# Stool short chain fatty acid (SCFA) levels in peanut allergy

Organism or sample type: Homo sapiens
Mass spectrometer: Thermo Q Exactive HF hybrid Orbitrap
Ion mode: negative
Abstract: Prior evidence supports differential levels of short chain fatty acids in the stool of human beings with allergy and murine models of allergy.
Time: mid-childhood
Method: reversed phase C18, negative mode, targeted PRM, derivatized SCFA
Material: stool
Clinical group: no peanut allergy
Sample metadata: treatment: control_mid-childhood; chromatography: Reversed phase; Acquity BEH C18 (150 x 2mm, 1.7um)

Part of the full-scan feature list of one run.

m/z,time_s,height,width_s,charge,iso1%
254.9057,421,7.4e3,28,-,-
162.8382,421,7.3e3,45,-,-
180.9229,421,6.0e3,6,-,-
311.0961,421,5.6e3,7,-,-
225.0615,421,5.0e3,4,-,-
355.8556,421,4.8e3,3,-,-
196.9463,421,1.7e4,65,-,-
265.8900,421,1.7e4,66,-,-
343.8672,421,1.4e4,67,-,-
249.0744,421,1.3e4,25,-,-
154.0136,421,6.4e3,22,-,-
330.1465,421,6.0e3,5,-,-
187.8882,421,5.5e3,15,-,-
265.9278,421,5.3e3,6,-,-
231.0873,421,1.3e4,15,-,-
183.0268,421,9.4e3,64,-,-
417.9253,421,6.4e3,41,-,-
168.9194,421,5.7e3,25,-,-
468.8970,421,5.2e3,2,-,-
329.8387,422,5.5e3,5,-,-
335.1503,422,6.4e3,6,-,-
207.0507,422,5.5e3,3,-,-
228.0956,422,2.6e4,32,-,-
373.9054,422,6.3e3,3,-,-
271.1189,422,1.1e4,19,-,-
212.0197,422,9.9e3,22,-,-
292.9868,422,8.7e3,55,-,-
222.8856,422,8.7e3,64,-,-
263.8895,423,5.6e3,4,-,-
170.8701,423,5.6e3,8,-,-
174.9966,423,1.3e4,4,-,-
235.9904,423,9.4e3,4,-,-
181.0158,423,8.0e3,5,-,-
179.9020,423,7.3e3,21,-,-
243.0873,423,4.9e3,5,-,-
242.8746,423,5.0e3,1,-,-
168.9481,424,6.7e3,12,-,-
286.9123,424,5.9e3,9,-,-
247.9236,424,1.8e4,66,-,-
257.8191,424,1.0e4,62,-,-
185.0425,424,6.2e3,21,-,-
180.8124,424,5.3e3,3,-,-
180.0407,424,5.2e3,2,-,-
291.8747,425,5.2e3,4,-,-
385.9392,425,5.0e3,9,-,-
156.9149,425,6.7e3,62,-,-
238.8898,425,5.3e3,3,-,-
179.0343,425,4.8e3,1,-,-
309.8702,425,8.8e3,48,-,-
286.9699,425,7.3e3,63,-,-
309.8797,426,1.5e4,65,-,-
307.8561,426,7.1e3,31,-,-
365.8892,426,7.3e3,11,-,-
316.8748,426,6.0e3,5,-,-
396.8820,426,5.5e3,4,-,-
444.8914,426,5.3e3,10,-,-
159.9810,427,7.4e3,17,-,-
350.8586,427,5.8e3,4,-,-
216.8983,427,5.7e3,8,-,-
288.9148,427,4.9e3,9,-,-
293.8849,427,1.6e4,67,-,-
287.0445,427,9.2e3,2,-,-
358.8612,427,6.8e3,29,-,-
165.0549,427,6.6e3,16,-,-
187.9412,427,6.1e3,16,-,-
187.0137,427,6.0e3,7,-,-
245.1029,427,6.4e3,48,-,-
180.8122,427,6.1e3,2,-,-
184.8891,427,6.0e3,11,-,-
204.9018,427,5.3e3,10,-,-
160.9145,427,9.8e3,6,-,-
171.8312,427,6.1e3,10,-,-
424.8185,427,5.3e3,5,-,-
469.9133,428,6.4e3,16,-,-
314.9242,428,5.6e3,10,-,-
181.0156,428,8.5e3,6,-,-
186.9386,428,5.7e3,5,-,-
343.8938,428,5.5e3,11,-,-
345.8643,428,5.5e3,12,-,-
264.0990,428,5.3e3,2,-,-
367.9066,428,5.1e3,4,-,-
306.9376,428,5.2e3,2,-,-
259.1188,428,4.9e3,8,-,-
420.8414,428,1.4e4,65,-,-
174.9963,428,1.4e4,6,-,-
164.0457,428,4.9e3,3,-,-
235.9901,429,9.4e3,5,-,-
255.0332,429,5.7e3,23,-,-
273.1346,429,5.7e3,2,-,-
464.8789,429,4.9e3,3,-,-
166.9259,429,8.7e3,20,-,-
411.8551,429,6.1e3,28,-,-
225.1130,429,5.5e3,10,-,-
180.8119,429,5.4e3,8,-,-
387.1487,429,5.3e3,13,-,-
174.9153,429,1.1e4,3,-,-
235.8634,429,6.8e3,3,-,-
398.8868,429,5.7e3,36,-,-
257.1395,429,4.9e3,7,-,-
193.9316,430,5.0e3,5,-,-
156.0657,430,5.0e3,3,-,-
219.9496,430,4.9e3,2,-,-
242.8745,430,6.6e3,4,-,-
255.1238,430,6.5e3,22,-,-
159.8859,430,4.9e3,7,-,-
255.8220,431,9.0e3,4,-,-
335.8965,431,6.0e3,3,-,-
233.9465,431,1.1e4,63,-,-
181.9312,431,5.6e3,13,-,-
237.9243,431,4.9e3,5,-,-
433.8711,431,1.5e4,68,-,-
179.0342,431,5.1e3,5,-,-
295.9054,431,5.1e3,9,-,-
239.0535,431,4.9e3,10,-,-
191.9308,432,5.2e3,15,-,-
360.8581,432,4.9e3,11,-,-
300.0994,432,5.3e3,2,-,-
180.9229,432,5.2e3,11,-,-
314.9242,432,5.1e3,11,-,-
222.8988,432,5.0e3,6,-,-
235.8615,432,9.1e3,10,-,-
168.9480,432,8.0e3,2,-,-
171.8312,432,6.9e3,3,-,-
259.9094,432,5.0e3,7,-,-
424.8185,432,4.9e3,2,-,-
306.9378,432,5.5e3,3,-,-
238.0831,432,5.0e3,2,-,-
377.0662,433,1.2e4,4,-,-
183.1019,433,7.4e3,33,-,-
204.9662,433,6.1e3,11,-,-
291.8747,433,5.1e3,6,-,-
404.0852,433,5.0e3,2,-,-
175.0604,433,4.9e3,1,-,-
409.0769,433,2.2e4,3,-,-
180.0408,433,1.9e4,3,-,-
180.9292,433,8.7e3,10,-,-
182.9208,433,6.3e3,11,-,-
174.9966,434,1.2e4,3,-,-
387.0951,434,9.5e3,3,-,-
235.9907,434,8.1e3,3,-,-
181.0156,434,6.9e3,4,-,-
168.9480,434,6.1e3,3,-,-
297.1344,434,5.1e3,4,-,-
263.8895,434,5.0e3,8,-,-
217.8652,434,2.6e4,64,-,-
265.9277,434,5.7e3,9,-,-
392.8700,434,6.0e3,16,-,-
201.0763,434,5.7e3,23,-,-
172.8295,434,4.9e3,3,-,-
264.0991,434,7.4e3,3,-,-
468.8971,435,7.4e3,17,-,-
207.9183,435,6.5e3,45,-,-
378.2151,435,6.2e3,2,-,-
249.9346,435,6.2e3,20,-,-
344.1257,435,5.8e3,15,-,-
317.0893,435,9.0e3,3,-,-
239.9349,435,4.9e3,10,-,-
350.8586,436,5.7e3,2,-,-
219.9498,436,5.6e3,6,-,-
219.8623,436,5.6e3,28,-,-
169.8328,436,1.5e4,61,-,-
156.0657,437,5.9e3,5,-,-
464.8789,437,4.9e3,4,-,-
294.9852,437,1.0e4,52,-,-
171.8312,437,6.8e3,13,-,-
202.9179,437,6.1e3,16,-,-
297.1345,437,5.8e3,9,-,-
444.8915,437,5.4e3,11,-,-
214.1445,438,1.2e4,10,-,-
341.9058,438,4.9e3,3,-,-
387.1148,438,4.8e3,12,-,-
182.0643,438,8.6e3,3,-,-
316.8749,438,4.8e3,7,-,-
160.9819,439,5.4e3,3,-,-
299.0959,440,2.7e4,25,1,17
163.8965,440,2.1e4,64,-,-
179.0455,440,1.5e4,2,-,-
160.9145,440,8.9e3,12,-,-
385.9392,440,5.2e3,13,-,-
230.7661,440,5.1e3,9,-,-
266.0784,440,2.7e4,4,-,-
234.0519,440,9.8e3,4,-,-
273.9235,440,6.2e3,35,-,-
283.9470,440,6.0e3,5,-,-
384.8847,440,5.9e3,14,-,-
266.9101,440,5.4e3,16,-,-
235.8632,440,7.8e3,3,-,-
294.1098,441,1.7e4,3,-,-
174.9152,441,1.1e4,3,-,-
180.9296,441,8.6e3,11,-,-
209.0790,441,6.9e3,10,-,-
311.0961,441,6.1e3,18,-,-
219.9497,441,5.8e3,10,-,-
187.0605,441,5.5e3,16,-,-
263.8894,441,5.1e3,7,-,-
196.8942,441,5.0e3,8,-,-
433.8369,441,5.0e3,18,-,-
352.9122,441,4.9e3,1,-,-
261.0417,441,1.2e4,2,-,-
291.8838,441,1.2e4,66,-,-
397.1305,441,8.9e3,10,-,-
390.8747,441,6.6e3,22,-,-
165.0548,441,6.6e3,45,-,-
307.0471,441,5.1e3,2,-,-
246.0283,441,1.7e4,2,-,-
174.9963,441,1.4e4,7,-,-
343.8938,441,5.4e3,16,-,-
167.8359,442,2.1e4,62,-,-
235.9903,442,9.0e3,9,-,-
237.8974,442,7.7e3,32,-,-
483.2101,442,7.6e3,2,-,-
187.8882,442,5.0e3,1,-,-
181.0156,442,7.7e3,7,-,-
242.8746,442,6.0e3,6,-,-
204.9662,442,5.2e3,8,-,-
168.8355,442,5.0e3,11,-,-
420.2144,442,1.9e4,3,-,-
160.9143,442,8.7e3,2,-,-
175.0604,442,5.1e3,4,-,-
296.9495,442,5.1e3,4,-,-
164.8947,443,5.2e3,6,-,-
234.7613,443,5.1e3,4,-,-
345.8644,443,5.3e3,2,-,-
197.9226,443,2.0e4,67,-,-
265.9107,443,1.9e4,65,-,-
396.8821,443,5.1e3,5,-,-
235.8616,443,9.4e3,7,-,-
296.1444,444,2.3e4,4,-,-
359.1403,444,6.0e3,2,-,-
463.8962,444,5.9e3,57,-,-
187.8881,444,5.5e3,17,-,-
267.8870,444,5.8e3,35,-,-
444.8914,445,4.9e3,14,-,-
377.8441,445,4.9e3,2,-,-
184.8890,445,5.9e3,30,-,-
249.9186,445,4.8e3,4,-,-
171.0192,445,5.0e3,2,-,-
327.8595,445,5.3e3,6,-,-
174.9966,446,1.2e4,4,-,-
235.9906,446,8.2e3,4,-,-
181.0160,446,7.5e3,3,-,-
245.1394,446,6.7e3,12,-,-
190.0139,446,8.5e3,2,-,-
378.2150,446,6.6e3,2,-,-
261.8924,447,6.8e3,62,-,-
154.0136,447,6.2e3,20,-,-
293.1258,447,6.1e3,2,-,-
160.9145,447,8.6e3,8,-,-
369.8611,447,6.2e3,10,-,-
285.1167,447,5.2e3,7,-,-
295.8818,447,8.0e3,47,-,-
187.8729,447,7.2e3,61,-,-
195.0599,447,5.2e3,17,-,-
159.8859,447,4.8e3,3,-,-
340.0221,448,8.7e3,2,-,-
157.0861,448,4.8e3,6,-,-
228.9938,448,1.2e4,57,-,-
171.8311,448,6.8e3,1,-,-
222.9108,448,6.7e3,63,-,-
424.8186,448,5.3e3,7,-,-
259.9094,448,5.1e3,7,-,-
235.9898,448,9.0e3,5,-,-
312.9355,448,4.9e3,14,-,-
174.9962,449,1.3e4,5,-,-
181.0154,449,8.1e3,5,-,-
242.8747,449,6.9e3,4,-,-
182.9208,449,6.1e3,20,-,-
269.1032,449,5.4e3,3,-,-
166.0137,449,1.0e4,11,-,-
468.8970,449,5.7e3,11,-,-
185.0425,449,5.4e3,10,-,-
171.8311,449,6.4e3,1,-,-
193.9316,449,4.8e3,27,-,-
201.0763,450,5.8e3,6,-,-
294.1098,450,6.2e3,5,-,-
170.8324,450,7.7e3,61,-,-
365.1607,450,7.7e3,6,-,-
430.8609,450,5.1e3,11,-,-
168.9194,450,5.1e3,4,-,-
297.1344,450,4.9e3,11,-,-
313.1098,450,4.9e3,4,-,-
297.9008,451,1.3e4,67,-,-
371.1537,451,5.4e3,17,-,-
263.8894,451,5.1e3,8,-,-
389.1798,451,7.8e3,14,-,-
290.9033,451,7.0e3,62,-,-
390.9017,451,6.9e3,25,-,-
202.9179,451,5.4e3,7,-,-
196.8942,451,5.0e3,12,-,-
228.9026,452,1.7e4,66,-,-
199.9208,452,1.0e4,64,-,-
171.8312,452,6.2e3,3,-,-
153.9323,452,6.0e3,13,-,-
230.7661,452,5.6e3,5,-,-
350.8586,452,4.9e3,6,-,-
361.8725,452,2.0e4,68,-,-
322.1953,452,6.5e3,19,-,-
345.9019,452,5.0e3,13,-,-
186.9385,452,4.9e3,3,-,-
154.8975,452,1.4e4,68,-,-
179.9805,452,6.4e3,40,-,-
392.8699,452,6.2e3,15,-,-
352.8726,452,6.2e3,3,-,-
424.8185,452,5.3e3,4,-,-
179.0342,452,9.6e3,29,-,-
378.1673,452,8.1e3,3,-,-
205.0114,452,5.0e3,4,-,-
265.8510,453,1.4e4,63,-,-
422.2301,453,1.6e4,3,-,-
301.9183,453,1.5e4,65,-,-
286.0835,453,7.3e3,3,-,-
485.2257,453,5.7e3,2,-,-
249.9345,453,5.6e3,41,-,-
180.9119,453,5.2e3,1,-,-
204.9662,453,5.0e3,11,-,-
204.9562,454,5.4e3,46,-,-
322.8932,454,4.9e3,9,-,-
174.9965,454,1.2e4,4,-,-
181.0157,454,7.3e3,4,-,-
389.8918,454,6.1e3,34,-,-
181.9312,454,5.0e3,5,-,-
259.1188,454,1.4e4,18,-,-
235.9904,454,8.6e3,4,-,-
292.8705,454,7.4e3,57,-,-
358.8611,454,6.3e3,31,-,-
192.0660,454,5.3e3,19,-,-
166.9425,454,5.2e3,4,-,-
185.0425,455,5.5e3,24,-,-
171.8309,455,5.8e3,4,-,-
283.1010,455,1.0e4,16,-,-
208.0359,456,5.9e3,3,-,-
364.1881,456,5.9e3,2,-,-
259.0136,456,5.0e3,4,-,-
313.1118,456,5.7e3,14,-,-
153.9323,456,5.5e3,21,-,-
237.9243,457,5.1e3,22,-,-
187.0605,457,4.9e3,24,-,-
378.1674,457,8.9e3,2,-,-
204.9662,457,5.0e3,11,-,-
168.9481,457,6.5e3,27,-,-
189.8700,457,4.8e3,8,-,-
189.9205,458,7.1e3,60,-,-
411.8551,458,6.1e3,32,-,-
219.9497,458,5.4e3,7,-,-
365.8892,458,8.5e3,38,-,-
171.8312,458,6.6e3,6,-,-
273.9234,458,6.1e3,10,-,-
386.8624,458,5.4e3,1,-,-
429.8598,458,1.1e4,65,-,-
160.9145,458,9.4e3,29,-,-
193.9261,458,5.0e3,6,-,-
296.8903,459,1.4e4,66,-,-
174.9966,459,1.2e4,3,-,-
235.9901,459,8.6e3,5,-,-
181.0158,459,8.2e3,6,-,-
180.8119,459,4.8e3,2,-,-
242.8745,459,5.7e3,4,-,-
307.8561,459,5.5e3,18,-,-
306.9377,459,5.3e3,3,-,-
182.9879,459,1.5e4,49,-,-
433.8370,459,5.5e3,9,-,-
181.9312,459,5.4e3,11,-,-
201.0763,459,5.3e3,7,-,-
387.1487,459,5.0e3,7,-,-
494.2951,460,1.0e4,2,-,-
291.8747,460,5.1e3,5,-,-
267.8480,460,1.0e4,63,-,-
462.8796,460,5.9e3,20,-,-
207.8777,460,4.9e3,4,-,-
236.9362,460,5.6e3,12,-,-
259.0137,460,4.9e3,8,-,-
328.1307,461,5.7e3,9,-,-
171.1019,461,1.3e4,33,-,-
356.9243,461,7.3e3,64,-,-
430.9286,461,6.4e3,25,-,-
236.0959,463,8.3e3,8,-,-
315.8639,463,5.7e3,13,-,-
337.8891,463,7.1e3,61,-,-
174.9964,463,1.3e4,4,-,-
263.8895,464,6.5e3,21,-,-
255.0332,464,5.5e3,31,-,-
312.9354,464,5.0e3,4,-,-
362.9028,464,5.0e3,14,-,-
217.1078,464,5.0e3,5,-,-
235.9903,464,8.4e3,4,-,-
181.0157,464,7.6e3,4,-,-
187.8882,464,5.0e3,6,-,-
424.8185,464,5.4e3,12,-,-
166.9425,464,5.4e3,16,-,-
189.1126,464,7.4e3,23,-,-
391.8971,465,7.0e3,64,-,-
242.8746,465,7.0e3,2,-,-
287.0445,465,1.1e4,2,-,-
171.8313,465,6.6e3,6,-,-
226.9000,465,5.3e3,12,-,-
180.8122,465,5.3e3,3,-,-
345.1550,465,4.9e3,3,-,-
241.0387,465,6.0e3,2,-,-
311.1503,466,7.9e3,6,-,-
223.0280,466,5.7e3,2,-,-
